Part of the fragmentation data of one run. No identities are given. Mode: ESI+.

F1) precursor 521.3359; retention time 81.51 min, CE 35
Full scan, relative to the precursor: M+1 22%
m/z 503.484(66) 185.021(100).

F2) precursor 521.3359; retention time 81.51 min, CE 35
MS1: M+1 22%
m/z 504.455(19) 503.459(58) 186.117(5) 185.043(100).

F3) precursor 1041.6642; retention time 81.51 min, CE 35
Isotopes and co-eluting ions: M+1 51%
m/z 705.419(12) 704.496(2) 645.478(3) 535.415(7) 521.461(100) 520.423(7) 503.496(46).

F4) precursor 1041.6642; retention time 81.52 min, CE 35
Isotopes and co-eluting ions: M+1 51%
m/z 981.460(2) 705.400(12) 535.377(7) 522.415(16) 521.359(100) 504.548(7) 503.459(41).

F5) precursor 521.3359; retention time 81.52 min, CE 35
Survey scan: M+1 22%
m/z 505.469(36) 504.456(63) 503.854(6) 187.057(9) 186.047(31) 185.009(100).

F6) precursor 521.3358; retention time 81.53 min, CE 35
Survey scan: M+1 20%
m/z 503.478(66) 502.823(6) 185.021(100) 183.945(3).

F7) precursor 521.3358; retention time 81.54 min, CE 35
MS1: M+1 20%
m/z 504.499(28) 503.462(54) 186.113(10) 185.045(100).

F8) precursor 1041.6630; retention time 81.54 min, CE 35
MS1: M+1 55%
m/z 981.809(4) 705.447(11) 704.307(2) 535.445(6) 521.313(100) 503.366(46).

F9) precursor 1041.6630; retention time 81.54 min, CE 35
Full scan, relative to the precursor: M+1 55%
m/z 706.435(2) 705.362(12) 535.432(7) 522.402(13) 521.343(100) 504.511(4) 503.392(44).

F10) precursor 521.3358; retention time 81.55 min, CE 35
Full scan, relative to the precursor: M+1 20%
m/z 505.588(26) 504.436(88) 187.047(8) 186.066(27) 185.059(100).

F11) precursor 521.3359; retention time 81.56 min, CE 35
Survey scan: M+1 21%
m/z 503.448(64) 185.000(100).

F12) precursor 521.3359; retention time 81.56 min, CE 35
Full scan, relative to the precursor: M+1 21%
m/z 504.466(22) 503.425(63) 186.117(6) 185.062(100).

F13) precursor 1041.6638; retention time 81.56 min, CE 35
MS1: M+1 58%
m/z 981.458(3) 705.499(11) 704.753(3) 645.467(2) 535.472(7) 521.401(100) 520.686(11) 503.554(44) 502.901(3).

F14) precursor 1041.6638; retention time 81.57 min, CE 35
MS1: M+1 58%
m/z 705.349(9) 645.336(2) 535.367(6) 522.409(19) 521.355(100) 504.515(7) 503.460(40).

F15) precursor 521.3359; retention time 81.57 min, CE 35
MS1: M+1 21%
m/z 505.463(33) 504.438(75) 187.119(9) 186.079(31) 185.041(100).

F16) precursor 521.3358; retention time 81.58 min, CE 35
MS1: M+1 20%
m/z 503.571(63) 502.862(5) 185.020(100).

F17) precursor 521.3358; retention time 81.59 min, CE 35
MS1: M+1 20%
m/z 504.490(21) 503.482(67) 186.136(4) 185.071(100).

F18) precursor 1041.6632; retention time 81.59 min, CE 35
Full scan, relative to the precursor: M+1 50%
m/z 705.494(11) 704.824(3) 535.488(4) 521.331(100) 503.458(47) 502.824(4).

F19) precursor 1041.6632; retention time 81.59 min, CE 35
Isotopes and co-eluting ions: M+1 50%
m/z 981.733(2) 705.440(16) 535.504(6) 522.420(14) 521.384(100) 504.566(7) 503.434(45).

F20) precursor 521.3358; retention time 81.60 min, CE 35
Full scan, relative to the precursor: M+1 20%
m/z 505.493(30) 504.443(73) 187.123(8) 186.110(27) 185.065(100).

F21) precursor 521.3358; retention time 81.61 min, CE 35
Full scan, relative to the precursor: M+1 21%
m/z 503.453(73) 185.076(100) 184.148(5).

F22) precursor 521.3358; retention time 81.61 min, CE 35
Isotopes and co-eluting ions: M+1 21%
m/z 504.469(21) 503.466(60) 186.113(5) 185.052(100).

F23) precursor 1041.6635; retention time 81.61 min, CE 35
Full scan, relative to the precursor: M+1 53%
m/z 705.479(10) 535.605(4) 521.300(100) 503.464(41).

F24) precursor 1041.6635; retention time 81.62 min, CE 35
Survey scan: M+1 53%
m/z 981.654(3) 705.354(9) 535.374(6) 522.310(18) 521.359(100) 504.575(8) 503.432(42).

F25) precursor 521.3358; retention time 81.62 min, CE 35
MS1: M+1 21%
m/z 505.465(21) 504.408(89) 187.093(4) 186.058(28) 185.059(100).

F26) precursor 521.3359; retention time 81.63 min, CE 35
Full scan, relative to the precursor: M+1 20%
m/z 503.422(67) 185.065(100) 184.001(4).

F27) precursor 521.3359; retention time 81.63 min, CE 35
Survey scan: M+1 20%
m/z 504.550(29) 503.448(58) 186.116(7) 185.047(100).

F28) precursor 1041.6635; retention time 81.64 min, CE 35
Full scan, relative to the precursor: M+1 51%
m/z 981.784(3) 705.447(10) 535.372(7) 521.391(100) 520.708(13) 503.528(42) 502.670(3).

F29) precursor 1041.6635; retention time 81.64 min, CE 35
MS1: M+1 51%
m/z 981.722(2) 705.418(10) 535.410(8) 522.459(18) 521.365(100) 504.457(7) 503.474(39).

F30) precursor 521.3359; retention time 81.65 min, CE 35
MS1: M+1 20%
m/z 505.456(24) 504.394(76) 187.076(8) 186.053(28) 184.994(100).

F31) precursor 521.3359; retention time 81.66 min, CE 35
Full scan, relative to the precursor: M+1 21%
m/z 503.408(73) 185.057(100) 184.024(3).

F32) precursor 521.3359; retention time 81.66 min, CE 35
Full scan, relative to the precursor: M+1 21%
m/z 504.560(23) 503.452(58) 186.068(6) 185.050(100).

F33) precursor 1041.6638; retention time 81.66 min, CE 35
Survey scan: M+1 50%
m/z 981.745(3) 705.511(10) 704.307(3) 645.511(2) 535.398(7) 521.423(100) 520.657(14) 503.481(44).

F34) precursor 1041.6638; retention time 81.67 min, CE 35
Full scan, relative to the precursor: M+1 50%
m/z 981.783(4) 705.430(14) 535.399(6) 522.393(14) 521.375(100) 504.568(8) 503.402(37).

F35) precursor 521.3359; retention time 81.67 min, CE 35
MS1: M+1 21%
m/z 505.551(22) 504.423(82) 187.077(6) 186.019(27) 185.033(100).

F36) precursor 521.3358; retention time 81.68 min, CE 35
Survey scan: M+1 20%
m/z 503.451(70) 185.027(100) 184.357(5).

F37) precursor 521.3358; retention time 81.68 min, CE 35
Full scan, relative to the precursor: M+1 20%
m/z 504.455(23) 503.443(60) 186.050(7) 185.020(100).

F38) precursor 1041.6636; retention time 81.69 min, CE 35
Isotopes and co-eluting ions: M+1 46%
m/z 705.431(16) 535.410(8) 521.406(100) 503.467(48) 502.788(7).

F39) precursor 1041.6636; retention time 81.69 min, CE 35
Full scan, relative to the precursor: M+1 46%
m/z 705.475(11) 535.528(4) 522.472(18) 521.360(100) 504.466(8) 503.412(37).

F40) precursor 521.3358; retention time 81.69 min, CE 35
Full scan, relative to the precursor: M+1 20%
m/z 505.461(32) 504.444(83) 187.040(7) 186.053(28) 185.053(100).

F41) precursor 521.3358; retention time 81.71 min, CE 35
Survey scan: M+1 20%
m/z 503.417(70) 185.017(100).

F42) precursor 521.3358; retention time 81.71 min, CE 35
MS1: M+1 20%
m/z 504.443(23) 503.458(62) 186.093(6) 185.009(100).

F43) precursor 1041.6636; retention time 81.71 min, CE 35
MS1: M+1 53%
m/z 705.476(15) 535.423(5) 521.500(100) 520.699(12) 503.453(38) 502.817(8).

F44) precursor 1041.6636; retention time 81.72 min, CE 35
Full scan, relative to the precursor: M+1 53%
m/z 981.533(3) 705.328(13) 535.501(6) 522.370(12) 521.373(100) 504.488(6) 503.480(40).

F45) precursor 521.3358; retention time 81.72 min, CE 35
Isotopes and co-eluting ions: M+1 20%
m/z 505.475(25) 504.432(90) 187.109(5) 186.075(29) 185.054(100).

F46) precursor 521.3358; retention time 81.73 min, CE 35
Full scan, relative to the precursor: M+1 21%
m/z 503.427(74) 185.060(100) 184.155(4).

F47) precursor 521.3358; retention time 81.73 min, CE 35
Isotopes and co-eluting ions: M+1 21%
m/z 504.496(19) 503.489(65) 186.146(5) 185.025(100).

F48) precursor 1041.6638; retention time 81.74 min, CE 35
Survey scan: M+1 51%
m/z 705.568(7) 704.874(4) 535.528(5) 521.324(100) 503.423(37) 502.517(2).

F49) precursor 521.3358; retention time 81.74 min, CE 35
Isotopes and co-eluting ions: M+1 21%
m/z 505.467(28) 504.436(76) 187.106(9) 186.030(27) 185.010(100).

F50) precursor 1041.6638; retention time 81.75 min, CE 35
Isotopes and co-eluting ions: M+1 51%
m/z 981.491(2) 706.467(2) 705.445(12) 535.363(8) 522.376(15) 521.366(100) 504.527(7) 503.438(39).

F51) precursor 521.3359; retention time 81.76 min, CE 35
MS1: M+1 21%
m/z 503.452(69) 185.052(100) 184.254(6).

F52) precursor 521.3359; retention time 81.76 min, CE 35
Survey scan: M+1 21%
m/z 504.451(19) 503.457(66) 186.121(4) 185.019(100).

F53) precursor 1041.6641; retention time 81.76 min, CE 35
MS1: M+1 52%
m/z 981.655(2) 705.511(11) 645.613(4) 535.414(4) 521.330(100) 503.468(45).

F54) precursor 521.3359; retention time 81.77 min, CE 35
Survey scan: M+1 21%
m/z 505.471(17) 504.430(92) 187.046(4) 186.064(26) 185.049(100).

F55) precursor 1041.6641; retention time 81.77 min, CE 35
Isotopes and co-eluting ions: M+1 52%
m/z 981.605(4) 705.516(8) 535.298(5) 522.336(15) 521.346(100) 504.329(8) 503.484(36).

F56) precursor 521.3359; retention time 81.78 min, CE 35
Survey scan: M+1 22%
m/z 503.421(71) 185.047(100) 184.045(3).

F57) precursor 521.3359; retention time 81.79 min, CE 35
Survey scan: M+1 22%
m/z 504.431(21) 503.440(62) 186.113(6) 185.040(100).

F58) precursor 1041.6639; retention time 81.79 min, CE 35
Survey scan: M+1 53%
m/z 705.381(11) 535.532(8) 522.456(2) 521.307(100) 503.505(46).

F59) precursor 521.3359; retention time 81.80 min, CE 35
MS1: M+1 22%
m/z 505.565(29) 504.471(75) 187.138(7) 186.020(30) 185.065(100).

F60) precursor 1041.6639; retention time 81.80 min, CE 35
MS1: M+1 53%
m/z 981.515(3) 705.297(14) 645.388(2) 535.394(6) 522.420(12) 521.360(100) 504.504(7) 503.453(44).

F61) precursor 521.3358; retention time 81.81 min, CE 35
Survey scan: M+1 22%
m/z 503.431(72) 185.051(100) 184.172(5).

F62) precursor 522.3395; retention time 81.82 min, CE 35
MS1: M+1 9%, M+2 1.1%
m/z 504.425(24) 503.467(63) 186.047(6) 185.015(100).

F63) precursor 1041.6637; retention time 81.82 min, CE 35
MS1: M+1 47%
m/z 1023.678(2) 981.556(4) 705.546(16) 645.857(2) 645.193(2) 535.430(5) 521.435(100) 520.803(20) 503.504(51) 502.803(8).

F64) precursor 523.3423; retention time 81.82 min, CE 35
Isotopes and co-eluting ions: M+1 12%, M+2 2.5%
m/z 505.454(23) 504.497(96) 187.169(6) 186.072(30) 185.051(100).

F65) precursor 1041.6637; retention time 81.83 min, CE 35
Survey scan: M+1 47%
m/z 705.425(9) 535.552(8) 522.461(20) 521.337(100) 504.529(5) 503.487(44).

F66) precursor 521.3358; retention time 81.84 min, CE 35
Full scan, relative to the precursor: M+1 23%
m/z 503.440(64) 502.687(5) 185.105(100) 184.142(6).

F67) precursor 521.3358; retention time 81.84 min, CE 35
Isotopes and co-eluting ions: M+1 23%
m/z 504.566(18) 503.429(65) 186.057(6) 185.039(100).

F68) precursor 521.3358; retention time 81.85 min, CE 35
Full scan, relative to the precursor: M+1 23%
m/z 505.420(21) 504.448(78) 187.097(7) 186.047(28) 185.059(100).

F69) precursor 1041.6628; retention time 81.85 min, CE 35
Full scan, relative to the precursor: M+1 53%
m/z 744.616(2) 705.444(14) 535.481(6) 521.471(100) 520.772(10) 503.547(35) 502.858(3).

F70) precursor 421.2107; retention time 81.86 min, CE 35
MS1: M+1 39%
m/z 403.383(100) 402.333(9) 393.385(13) 385.296(30) 375.301(36) 357.350(12) 341.358(10) 309.351(11) 291.204(23) 275.229(11) 273.246(90) 245.181(9) 241.105(8) 211.176(10) 209.089(12) 203.151(8) 193.093(8) 191.038(10).

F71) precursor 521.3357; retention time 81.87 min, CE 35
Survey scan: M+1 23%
m/z 503.541(69) 185.069(100) 184.264(6).

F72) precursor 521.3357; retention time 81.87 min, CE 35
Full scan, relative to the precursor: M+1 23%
m/z 504.415(18) 503.462(66) 186.042(4) 185.012(100).

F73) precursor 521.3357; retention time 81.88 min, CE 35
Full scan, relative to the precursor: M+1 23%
m/z 505.498(91) 503.560(5) 419.276(3) 187.133(23) 186.054(35) 185.046(100).

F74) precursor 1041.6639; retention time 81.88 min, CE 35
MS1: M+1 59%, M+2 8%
m/z 995.000(3) 705.617(13) 627.804(2) 535.411(7) 521.394(100) 520.435(6) 503.504(43).

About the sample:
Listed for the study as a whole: Petroselinum crispum, blank sample
Instrument: LTQ-FT (Thermo Fisher Scientific)
Sample: treatment: cultivation shelf grown, 15N labeled; organism: Petroselinum crispum; cultivar: Paramount; tissue: root
Title: LC-MS analysis of parsley
Repository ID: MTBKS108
